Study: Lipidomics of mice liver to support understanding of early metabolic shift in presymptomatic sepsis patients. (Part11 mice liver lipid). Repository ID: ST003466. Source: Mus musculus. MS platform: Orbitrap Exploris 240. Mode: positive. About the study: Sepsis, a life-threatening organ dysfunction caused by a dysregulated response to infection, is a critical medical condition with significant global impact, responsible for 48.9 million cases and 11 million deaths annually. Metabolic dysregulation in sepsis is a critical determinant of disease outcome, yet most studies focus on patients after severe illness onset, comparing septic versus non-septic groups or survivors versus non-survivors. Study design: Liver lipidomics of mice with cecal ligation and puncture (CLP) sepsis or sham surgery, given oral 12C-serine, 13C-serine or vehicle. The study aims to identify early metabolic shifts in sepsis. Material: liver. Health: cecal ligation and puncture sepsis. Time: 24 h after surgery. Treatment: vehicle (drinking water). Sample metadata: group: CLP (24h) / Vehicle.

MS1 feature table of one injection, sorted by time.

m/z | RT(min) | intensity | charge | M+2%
241.215 | 0.54 | 6.3e5 | - | -
291.163 | 0.54 | 2.4e5 | - | -
276.158 | 0.54 | 1.7e5 | - | -
221.170 | 0.55 | 6.5e5 | 2 | -
256.850 | 0.55 | 4.8e5 | - | -
362.759 | 0.55 | 4.2e5 | - | -
441.332 | 0.55 | 3.3e5 | - | -
235.185 | 0.55 | 2.4e5 | - | -
302.196 | 0.56 | 1.0e6 | 1 | -
768.537 | 0.56 | 6.2e5 | 1 | -
346.223 | 0.56 | 5.9e5 | - | -
564.359 | 0.56 | 5.8e5 | 1 | -
608.385 | 0.56 | 2.9e5 | 1 | -
652.411 | 0.56 | 2.6e5 | 1 | -
288.922 | 0.56 | 2.1e5 | - | -
241.204 | 0.56 | 1.3e5 | - | -
283.175 | 0.58 | 1.4e6 | - | -
344.228 | 0.58 | 1.2e6 | - | -
388.254 | 0.58 | 1.2e6 | 1 | -
432.280 | 0.58 | 1.1e6 | 1 | -
476.307 | 0.58 | 9.3e5 | - | -
327.201 | 0.58 | 7.9e5 | - | -
520.333 | 0.58 | 6.5e5 | - | -
585.375 | 0.58 | 3.5e5 | - | -
246.206 | 0.58 | 2.9e5 | - | -
371.227 | 0.58 | 2.4e5 | - | -
239.149 | 0.59 | 1.1e6 | - | -
526.361 | 0.60 | 1.2e6 | - | -
460.254 | 0.60 | 1.1e6 | - | -
414.336 | 0.62 | 1.3e6 | - | -
358.259 | 0.62 | 7.9e5 | - | -
240.080 | 0.63 | 1.2e6 | - | -
254.094 | 0.63 | 1.1e6 | - | -
217.107 | 0.63 | 1.0e6 | - | -
227.449 | 0.63 | 7.3e5 | - | -
206.073 | 0.64 | 5.8e5 | - | -
246.066 | 0.64 | 5.6e5 | - | -
583.377 | 0.65 | 1.3e6 | 2 | -
384.296 | 0.65 | 9.4e5 | - | -
221.074 | 0.65 | 9.4e5 | - | -
389.253 | 0.65 | 7.2e5 | - | -
445.387 | 0.65 | 6.1e5 | - | -
309.227 | 0.65 | 5.1e5 | - | -
367.269 | 0.66 | 1.2e6 | 1 | -
375.210 | 0.66 | 1.2e6 | - | -
292.263 | 0.66 | 1.0e6 | - | -
219.174 | 0.66 | 8.5e5 | - | -
226.180 | 0.66 | 3.5e5 | - | -
442.337 | 0.67 | 9.2e5 | - | -
425.311 | 0.67 | 2.3e5 | - | -
254.076 | 0.67 | 1.6e5 | - | -
357.215 | 0.68 | 9.0e5 | 2 | -
348.201 | 0.68 | 3.9e5 | - | -
571.283 | 0.68 | 3.4e5 | - | -
250.178 | 0.68 | 3.2e5 | - | -
1165.747 | 0.68 | 1.6e5 | - | -
581.380 | 0.68 | 1.5e5 | - | -
760.462 | 0.68 | 1.2e5 | - | -
228.196 | 0.70 | 7.3e5 | - | -
304.176 | 0.70 | 6.1e5 | - | -
332.207 | 0.70 | 2.9e5 | - | -
282.905 | 0.70 | 2.9e5 | - | -
445.970 | 0.70 | 1.7e5 | - | -
540.358 | 0.71 | 2.5e5 | - | -
350.892 | 0.71 | 2.1e5 | - | -
299.062 | 0.71 | 1.2e5 | - | -
308.028 | 0.72 | 8.9e5 | - | -
627.385 | 0.73 | 1.2e6 | - | -
502.280 | 0.73 | 7.6e5 | - | -
219.712 | 0.73 | 4.1e5 | - | -
277.107 | 0.74 | 1.4e6 | - | -
851.397 | 0.74 | 1.2e6 | - | -
227.449 | 0.74 | 1.1e6 | - | -
515.300 | 0.74 | 1.1e6 | - | -
441.208 | 0.75 | 8.9e5 | - | -
325.026 | 0.76 | 1.4e6 | - | -
473.264 | 0.76 | 1.4e6 | - | -
996.601 | 0.77 | 6.3e5 | - | -
458.289 | 0.78 | 3.3e5 | - | -
385.200 | 0.78 | 2.5e5 | - | -
214.918 | 0.79 | 4.0e5 | - | -
272.258 | 0.79 | 2.2e5 | - | -
343.295 | 0.79 | 2.1e5 | - | -
281.111 | 0.80 | 2.1e5 | - | -
429.228 | 0.80 | 2.1e5 | - | -
455.786 | 0.81 | 3.3e5 | 2 | -
910.563 | 0.81 | 3.0e5 | 1 | -
273.185 | 0.84 | 7.5e5 | 1 | -
221.154 | 0.84 | 2.9e5 | - | -
399.217 | 0.84 | 1.3e5 | - | -
253.180 | 0.85 | 2.3e5 | - | -
472.306 | 0.85 | 1.9e5 | 1 | -
414.373 | 0.86 | 1.9e5 | 1 | -
470.290 | 0.87 | 1.1e6 | 1 | -
397.201 | 0.87 | 4.1e5 | 1 | -
414.228 | 0.87 | 3.7e5 | 1 | -
304.300 | 0.87 | 1.9e5 | 1 | -
442.259 | 0.87 | 1.3e5 | - | -
263.128 | 0.87 | 1.2e5 | - | -
297.082 | 0.88 | 6.3e5 | - | -
